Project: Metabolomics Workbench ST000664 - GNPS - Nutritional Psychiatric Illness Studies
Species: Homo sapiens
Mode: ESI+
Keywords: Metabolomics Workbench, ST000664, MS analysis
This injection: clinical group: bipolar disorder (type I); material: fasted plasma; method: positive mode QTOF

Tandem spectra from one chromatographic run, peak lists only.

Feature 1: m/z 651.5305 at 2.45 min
59.063 15
104.108 1
184.073 48
185.078 9
195.033 2
195.042 1
201.048 1
295.177 2
395.089 3
457.312 7
489.222 3
554.328 2
593.476 12
634.475 3
651.529 100

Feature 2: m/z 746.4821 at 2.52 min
173.082 3
267.122 3
321.133 6
323.184 4
339.142 4
377.188 3
377.211 3
395.204 7
415.174 4
471.247 5
487.192 17
505.208 8
527.303 10
543.252 19
546.350 4
546.368 2
561.269 14
599.318 38
617.333 25
650.314 2
655.390 4
673.360 2
673.397 9
686.448 3
686.461 3
711.453 9
729.453 3
746.483 100

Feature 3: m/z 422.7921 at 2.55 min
56.968 3
57.072 4
104.106 6
112.992 8
118.926 3
125.003 4
131.071 4
162.945 8
184.073 37
192.956 9
208.003 3
222.019 4
236.982 7
239.233 9
240.097 16
243.128 3
282.162 8
296.063 7
313.274 47
321.213 100
322.212 12
323.226 40
339.224 21
341.238 7
381.224 10
387.310 97
405.320 18
422.791 98

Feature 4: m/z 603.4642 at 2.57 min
321.210 100
339.221 20
603.463 78

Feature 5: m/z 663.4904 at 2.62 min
321.211 100
322.211 3
339.221 20
380.244 2
381.239 15
603.466 100

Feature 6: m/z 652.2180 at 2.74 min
125.114 2
184.075 17
295.192 7
321.206 8
321.251 5
530.227 9
579.223 15
592.473 5
635.293 100
635.391 19

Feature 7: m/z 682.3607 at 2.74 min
393.087 1
525.183 3
581.241 12
637.305 22
682.363 100

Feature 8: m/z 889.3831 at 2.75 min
59.063 7
195.036 29
253.089 100
695.359 31
889.390 22

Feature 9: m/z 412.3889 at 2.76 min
59.062 49
81.071 2
100.113 5
168.031 2
217.017 14
218.016 4
218.024 9
232.978 2
293.006 3
352.044 22
353.273 47
377.356 4
395.233 7
412.389 100

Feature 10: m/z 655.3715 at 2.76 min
337.026 3
393.087 3
394.091 2
525.182 5
526.185 12
581.243 11
582.247 40
637.305 5
638.307 100

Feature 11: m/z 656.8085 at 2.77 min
337.024 3
338.032 2
393.089 2
525.183 4
526.182 7
527.185 9
581.241 13
582.247 15
583.249 38
584.251 4
637.305 29
638.317 5
639.312 100
640.316 12
654.324 4
656.810 8

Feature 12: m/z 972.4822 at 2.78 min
581.242 15
637.305 100
654.331 22
972.480 17

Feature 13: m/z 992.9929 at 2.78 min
525.181 4
581.236 12
637.305 100
654.328 16
654.365 3
659.291 2
660.292 15
661.293 26
661.540 2
662.296 17
662.474 2
662.527 11
695.357 65
695.394 6
696.376 3
992.986 11

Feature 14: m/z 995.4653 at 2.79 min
582.261 6
637.298 28
638.305 11
638.341 7
639.325 11
645.499 4
659.290 100
659.960 7
660.286 7
661.280 2
675.248 2
675.268 7
695.361 98
695.395 9
698.359 7

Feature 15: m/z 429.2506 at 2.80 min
295.195 100
309.211 3
313.205 24
369.232 12
429.252 86

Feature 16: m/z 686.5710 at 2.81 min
157.070 5
313.265 6
313.285 3
353.264 34
354.271 47
355.270 43
356.273 25
357.287 5
369.184 4
412.303 2
413.307 57
431.082 3
459.271 3
551.498 15
613.273 7
626.481 4
651.535 81
669.331 56
669.411 2
669.553 17
669.586 4
686.565 100

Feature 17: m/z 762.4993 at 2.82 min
295.196 17
296.208 2
313.202 6
314.201 2
369.232 8
387.241 3
432.228 76
450.237 4
607.455 3
608.444 3
625.464 2
626.477 4
699.504 6
700.510 9
762.501 100

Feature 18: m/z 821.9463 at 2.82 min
353.258 3
525.182 2
581.243 16
637.304 84
638.303 2
648.306 4
654.333 20
656.809 23
657.296 3
659.289 100
660.300 3
821.939 5

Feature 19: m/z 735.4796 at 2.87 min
184.073 1
295.194 16
313.206 5
313.270 1
351.235 2
353.258 1
353.273 2
369.230 9
387.242 10
405.211 9
405.255 1
405.305 1
461.271 2
461.312 1
541.378 1
607.454 10
607.495 1
625.470 17
662.412 2
662.431 2
699.507 25
735.484 100

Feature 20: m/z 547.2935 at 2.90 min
217.018 100
353.267 10
427.014 3
488.282 4
547.294 26

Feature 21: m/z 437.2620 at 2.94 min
59.062 56
80.950 2
195.032 14
256.964 42
274.973 26
301.211 14
316.991 4
355.268 4
375.252 28
379.288 2
401.337 4
402.340 20
420.255 4
420.332 2
437.265 100

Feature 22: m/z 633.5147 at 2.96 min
59.064 16
107.068 1
119.084 1
195.033 11
379.271 2
439.369 3
463.208 5
473.310 1
513.212 3
513.232 1
531.256 3
534.269 2
573.303 3
633.520 100

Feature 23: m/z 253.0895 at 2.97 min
59.063 36
88.937 3
114.952 3
116.968 66
134.978 4
195.036 100
253.090 10

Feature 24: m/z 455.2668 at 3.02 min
321.211 100
335.226 12
339.221 17
353.236 2
395.248 31
455.268 74

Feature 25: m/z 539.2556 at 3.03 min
91.060 1
104.109 8
107.048 5
131.085 3
141.069 5
144.054 2
145.060 2
147.084 2
159.080 35
160.083 3
175.016 11
184.072 30
185.076 9
195.038 3
231.078 9
253.121 4
259.121 2
403.219 3
445.172 1
459.330 5
477.248 9
483.188 16
504.421 4
521.310 3
521.390 16
522.413 4
522.437 5
539.257 100

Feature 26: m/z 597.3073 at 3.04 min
59.063 13
245.221 1
263.236 1
281.248 3
299.256 2
307.264 1
317.270 2
319.236 1
404.362 1
526.440 1
526.478 2
544.468 2
544.497 1
561.482 3
562.488 6
562.511 1
579.096 1
579.485 1
579.507 3
580.506 1
597.308 100

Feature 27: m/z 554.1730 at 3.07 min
73.049 3
207.032 8
223.063 30
225.042 3
266.998 18
268.980 3
281.051 19
285.011 4
297.081 8
299.061 3
341.022 5
355.071 76
371.102 100
420.186 4
429.091 2
445.123 4
503.109 3
519.149 3
537.150 7
537.437 5
554.177 23

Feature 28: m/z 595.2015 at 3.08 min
59.063 38
184.077 2
239.002 7
279.229 3
297.248 6
377.193 2
392.357 4
401.191 22
405.372 3
406.358 2
406.372 14
419.383 3
428.351 6
430.367 6
490.191 3
510.293 6
515.380 3
524.448 7
535.236 5
535.260 3
541.472 8
542.473 16
551.134 3
559.475 14
560.468 75
577.487 11
578.486 37
595.200 100

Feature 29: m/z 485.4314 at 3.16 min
83.087 5
100.113 70
321.213 5
485.436 100

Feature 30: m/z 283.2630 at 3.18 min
69.073 10
71.084 2
81.072 3
93.070 5
95.087 5
102.969 16
114.962 100
116.971 4
121.103 7
125.095 19
135.115 6
162.988 11
163.151 9
171.023 28
185.156 5
191.181 9
195.031 5
196.043 9
217.016 7
222.987 5
227.084 21
247.240 18
265.219 11
265.250 19
265.261 5
283.260 51
